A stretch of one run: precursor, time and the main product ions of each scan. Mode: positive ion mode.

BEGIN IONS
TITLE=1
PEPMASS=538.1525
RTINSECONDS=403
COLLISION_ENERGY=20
104.108 73
151.100 51
168.103 44
184.074 73
198.059 100
538.154 60
END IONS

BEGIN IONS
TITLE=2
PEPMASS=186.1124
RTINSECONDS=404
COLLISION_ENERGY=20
128.072 100
END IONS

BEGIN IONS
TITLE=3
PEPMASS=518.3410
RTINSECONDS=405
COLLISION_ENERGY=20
86.097 4
104.107 87
105.111 3
184.074 100
185.077 4
258.110 2
337.273 2
485.315 1
502.332 7
503.338 3
504.351 2
END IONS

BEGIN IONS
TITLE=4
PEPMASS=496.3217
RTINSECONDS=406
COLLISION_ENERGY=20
86.097 4
104.107 77
105.110 4
125.000 1
184.074 100
185.077 6
258.110 2
313.273 2
478.332 6
479.336 2
494.325 5
END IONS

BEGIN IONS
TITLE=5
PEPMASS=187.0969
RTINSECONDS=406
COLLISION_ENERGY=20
100.076 64
128.072 100
END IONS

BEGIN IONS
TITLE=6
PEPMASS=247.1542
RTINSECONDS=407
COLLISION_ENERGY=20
246.207 100
END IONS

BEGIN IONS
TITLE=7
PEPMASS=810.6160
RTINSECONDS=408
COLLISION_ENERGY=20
184.074 100
807.569 24
808.578 48
END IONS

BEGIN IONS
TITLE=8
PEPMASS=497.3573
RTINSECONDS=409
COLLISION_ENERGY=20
86.097 4
104.107 77
105.111 5
125.001 2
184.074 100
185.077 6
258.110 2
313.274 2
478.332 7
479.333 2
495.328 2
END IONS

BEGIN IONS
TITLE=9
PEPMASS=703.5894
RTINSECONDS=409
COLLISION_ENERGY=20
184.074 100
185.078 4
701.560 10
END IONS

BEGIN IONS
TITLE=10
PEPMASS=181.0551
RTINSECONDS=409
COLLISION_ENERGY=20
69.034 100
END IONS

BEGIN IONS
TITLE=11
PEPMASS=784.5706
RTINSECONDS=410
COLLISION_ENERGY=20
184.074 100
185.076 7
782.569 61
END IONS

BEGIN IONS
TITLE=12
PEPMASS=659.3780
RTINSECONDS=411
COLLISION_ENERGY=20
413.305 98
430.301 51
431.315 100
448.306 51
641.894 63
END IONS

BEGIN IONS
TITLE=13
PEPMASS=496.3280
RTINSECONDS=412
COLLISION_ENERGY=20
86.097 5
104.107 77
105.111 5
125.001 1
184.074 100
185.077 6
258.110 2
313.275 2
478.330 7
479.335 2
494.326 5
END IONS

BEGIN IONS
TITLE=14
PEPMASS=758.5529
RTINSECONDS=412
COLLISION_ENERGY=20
184.074 100
185.078 8
738.970 4
739.471 4
756.554 6
END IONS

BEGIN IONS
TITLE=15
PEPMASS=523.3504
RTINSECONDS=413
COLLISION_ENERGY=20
86.097 4
104.107 83
105.111 7
125.000 1
184.074 100
185.077 8
186.079 1
258.108 2
339.289 1
503.332 1
504.346 4
506.363 3
520.341 9
521.345 30
END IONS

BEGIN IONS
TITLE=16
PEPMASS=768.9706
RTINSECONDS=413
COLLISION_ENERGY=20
184.074 100
496.343 93
END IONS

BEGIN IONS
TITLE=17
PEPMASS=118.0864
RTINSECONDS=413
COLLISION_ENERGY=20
72.082 100
118.087 93
END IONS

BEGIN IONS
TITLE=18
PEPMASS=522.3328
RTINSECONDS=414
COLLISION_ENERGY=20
86.097 4
104.107 84
105.111 4
125.001 1
184.074 100
185.077 6
258.111 2
337.275 1
339.290 1
502.330 3
503.335 1
504.347 3
506.362 2
520.341 70
END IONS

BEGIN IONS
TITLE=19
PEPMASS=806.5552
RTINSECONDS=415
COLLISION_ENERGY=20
184.074 100
END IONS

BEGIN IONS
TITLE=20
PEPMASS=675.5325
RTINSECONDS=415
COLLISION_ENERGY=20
184.074 100
185.078 7
673.533 9
END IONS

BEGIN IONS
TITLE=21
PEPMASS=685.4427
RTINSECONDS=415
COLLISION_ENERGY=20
184.074 100
END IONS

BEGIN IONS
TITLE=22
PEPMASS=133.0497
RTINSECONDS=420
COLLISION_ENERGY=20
73.065 100
86.061 82
END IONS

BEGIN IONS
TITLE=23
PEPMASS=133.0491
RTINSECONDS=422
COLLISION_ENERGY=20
73.065 100
END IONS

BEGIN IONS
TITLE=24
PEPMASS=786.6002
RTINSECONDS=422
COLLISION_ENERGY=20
184.074 100
783.575 14
784.587 59
786.597 67
END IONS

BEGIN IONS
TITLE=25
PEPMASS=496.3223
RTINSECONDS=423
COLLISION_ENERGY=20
86.097 4
104.107 85
105.111 4
125.001 2
184.074 100
185.079 6
186.079 1
258.110 2
313.274 2
478.332 9
479.338 2
494.327 6
END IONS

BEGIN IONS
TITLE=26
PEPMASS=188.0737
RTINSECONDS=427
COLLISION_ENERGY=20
118.066 100
146.062 85
END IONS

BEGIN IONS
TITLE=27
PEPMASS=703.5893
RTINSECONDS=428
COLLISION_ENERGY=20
184.074 100
185.077 6
701.562 12
END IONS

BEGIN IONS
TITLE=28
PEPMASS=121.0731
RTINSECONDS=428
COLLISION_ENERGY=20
79.051 100
END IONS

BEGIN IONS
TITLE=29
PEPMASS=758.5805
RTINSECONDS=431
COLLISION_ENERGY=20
184.074 85
758.572 100
END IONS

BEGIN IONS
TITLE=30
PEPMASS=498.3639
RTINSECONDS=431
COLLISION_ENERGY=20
86.097 4
104.107 52
105.111 4
184.074 61
185.077 4
258.109 1
313.275 2
478.331 5
479.330 2
496.341 100
END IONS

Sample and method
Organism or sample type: Homo sapiens
Mass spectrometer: Bruker Impact II QqTOF
Study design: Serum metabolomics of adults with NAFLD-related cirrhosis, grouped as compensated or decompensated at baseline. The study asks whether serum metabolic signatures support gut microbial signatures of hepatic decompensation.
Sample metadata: method: HILIC; SeQuant ZIC-pHILIC Column; Bruker Impact II QqTOF; clinical group: compensated NAFLD-related cirrhosis; material: serum; chromatography: HILIC; SeQuant ZIC-pHILIC Column
Data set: Cirrhosis-related metabolomics study
